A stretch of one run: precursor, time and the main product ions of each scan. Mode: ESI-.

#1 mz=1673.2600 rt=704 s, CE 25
mz,intensity
96.959,3
235.537,2
281.250,100
282.253,25
309.280,33
310.285,9
534.357,3
535.365,3
798.604,45
799.610,44

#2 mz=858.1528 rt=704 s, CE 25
mz,intensity
168.043,3
224.069,2
253.218,2
281.250,100
309.281,38
506.326,1
516.350,1
534.359,4
797.645,1
798.605,36

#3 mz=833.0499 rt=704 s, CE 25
mz,intensity
168.043,3
255.234,3
281.250,100
282.253,10
283.265,33
284.269,4
309.281,1
508.342,4
772.590,29
773.592,10

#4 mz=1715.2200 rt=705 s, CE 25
mz,intensity
81.768,4
103.646,4
112.985,100
162.240,4
227.906,4
281.250,8
301.900,8
433.686,4
461.105,5
1370.843,5

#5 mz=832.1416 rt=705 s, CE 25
mz,intensity
168.043,2
255.234,3
281.250,100
283.265,32
309.281,2
508.341,5
772.590,43

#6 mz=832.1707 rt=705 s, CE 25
mz,intensity
168.043,3
224.070,1
255.234,3
281.250,100
283.265,34
309.283,2
490.335,1
508.342,4
772.589,34

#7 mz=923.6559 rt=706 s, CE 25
mz,intensity
112.985,100
117.051,2
121.000,2
163.808,2
213.767,9
688.676,3
795.642,12

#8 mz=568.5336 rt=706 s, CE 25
mz,intensity
121.979,89
159.915,87
296.170,100
330.259,94
464.933,100

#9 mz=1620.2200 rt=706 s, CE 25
mz,intensity
168.042,3
255.234,4
281.250,100
282.254,2
283.265,32
309.280,3
508.343,5
772.590,75
773.591,4
832.611,3

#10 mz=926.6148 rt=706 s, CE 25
mz,intensity
112.985,100
249.234,2
263.154,1
281.250,3
291.036,2
301.897,2
854.910,2
859.919,2

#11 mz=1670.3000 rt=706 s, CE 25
mz,intensity
78.958,10
168.043,15
281.250,25
301.949,7
309.281,7
795.643,98
796.645,100
798.607,10
799.606,5
1493.800,5

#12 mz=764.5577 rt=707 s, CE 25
mz,intensity
255.234,47
259.244,5
291.234,5
303.233,47
305.250,21
331.265,100
450.303,11
466.333,5
704.563,19
764.566,30

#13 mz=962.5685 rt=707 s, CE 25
mz,intensity
92.053,3
118.966,3
146.961,30
174.956,100
198.794,3
202.140,4
224.961,3
281.249,4

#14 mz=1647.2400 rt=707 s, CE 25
mz,intensity
281.250,100
282.253,24
283.265,18
284.268,5
309.281,20
310.285,5
772.590,28
773.594,23
798.606,27
799.608,27

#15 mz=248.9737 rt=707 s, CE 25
mz,intensity
129.989,1
244.780,1
248.974,100

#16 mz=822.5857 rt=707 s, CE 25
mz,intensity
130.024,4
255.232,11
281.249,100
283.265,33
301.949,13
303.234,37
309.279,5
311.297,18
566.602,4
772.590,36

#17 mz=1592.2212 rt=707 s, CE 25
mz,intensity
255.234,21
281.249,100
283.265,26
309.285,13
329.251,12
718.581,11
743.609,23
744.595,50
772.585,42
798.616,13

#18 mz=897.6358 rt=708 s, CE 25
mz,intensity
112.985,100
173.891,5
259.105,4
402.463,5
483.207,5
769.627,12
837.627,6
840.388,5

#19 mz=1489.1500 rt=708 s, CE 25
mz,intensity
253.218,18
255.234,12
281.250,100
282.253,31
670.190,10
700.521,20
701.541,32
850.462,13
1173.369,11
1294.991,12

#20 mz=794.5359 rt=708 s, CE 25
mz,intensity
140.011,5
196.038,3
279.234,5
281.249,5
283.265,41
305.250,39
307.266,4
309.281,14
331.266,100
480.312,6

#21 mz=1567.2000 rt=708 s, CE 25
mz,intensity
255.234,68
281.249,65
282.254,46
283.266,64
305.250,100
307.265,71
411.986,29
438.943,33
718.579,57
772.591,35

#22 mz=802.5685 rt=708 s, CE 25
mz,intensity
253.217,5
267.234,12
281.250,44
295.265,9
311.276,16
355.266,100
446.308,6
464.316,18
742.578,20
802.578,23

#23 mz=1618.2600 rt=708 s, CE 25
mz,intensity
78.958,9
168.043,20
255.234,9
281.250,43
744.589,7
769.627,100
770.629,97
772.600,14
798.606,16
1464.823,5

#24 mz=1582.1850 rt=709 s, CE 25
mz,intensity
78.958,3
281.250,4
283.265,39
305.250,100
306.254,6
331.266,8
480.311,7
768.558,38
769.566,4
794.575,7

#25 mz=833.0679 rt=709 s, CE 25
mz,intensity
168.043,3
255.234,12
281.250,100
282.253,19
283.265,33
284.269,6
309.281,7
508.341,4
772.589,18
773.593,18

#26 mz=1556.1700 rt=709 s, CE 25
mz,intensity
140.012,3
196.038,3
261.261,2
281.250,4
283.229,2
283.265,35
305.250,100
306.255,4
480.313,7
768.558,40

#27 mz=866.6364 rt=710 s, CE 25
mz,intensity
255.234,100
283.266,6
285.260,3
329.250,17
331.266,52
333.283,7
359.298,4
492.344,4
568.399,4
806.622,60

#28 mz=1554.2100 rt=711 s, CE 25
mz,intensity
140.012,5
165.853,5
281.250,12
283.266,34
305.250,100
306.253,26
307.262,6
768.560,26
769.559,21
1524.197,6

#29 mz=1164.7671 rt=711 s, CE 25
mz,intensity
89.024,73
101.024,57
113.023,38
119.034,27
143.034,35
161.045,73
179.056,74
221.067,55
794.656,31
1118.754,100

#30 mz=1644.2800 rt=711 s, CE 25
mz,intensity
78.958,21
168.043,25
255.234,13
281.250,34
335.298,13
769.629,80
770.628,79
795.642,100
796.645,89
798.616,14

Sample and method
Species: Homo sapiens
MS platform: ABI Sciex 6600 TripleTOF
Preparation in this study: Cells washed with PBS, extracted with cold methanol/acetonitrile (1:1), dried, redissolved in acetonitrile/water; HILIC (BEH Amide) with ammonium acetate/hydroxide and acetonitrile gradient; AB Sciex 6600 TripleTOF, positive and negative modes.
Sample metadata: material: Cultured cells; strain: PLC/PRF/5 (PLC) hepatocellular carcinoma cell line; genotype: circLARP2 knockout; chromatography: HILIC; ACQUITY UPLC BEH Amide (100 x 2.1mm,1.7um)
Study: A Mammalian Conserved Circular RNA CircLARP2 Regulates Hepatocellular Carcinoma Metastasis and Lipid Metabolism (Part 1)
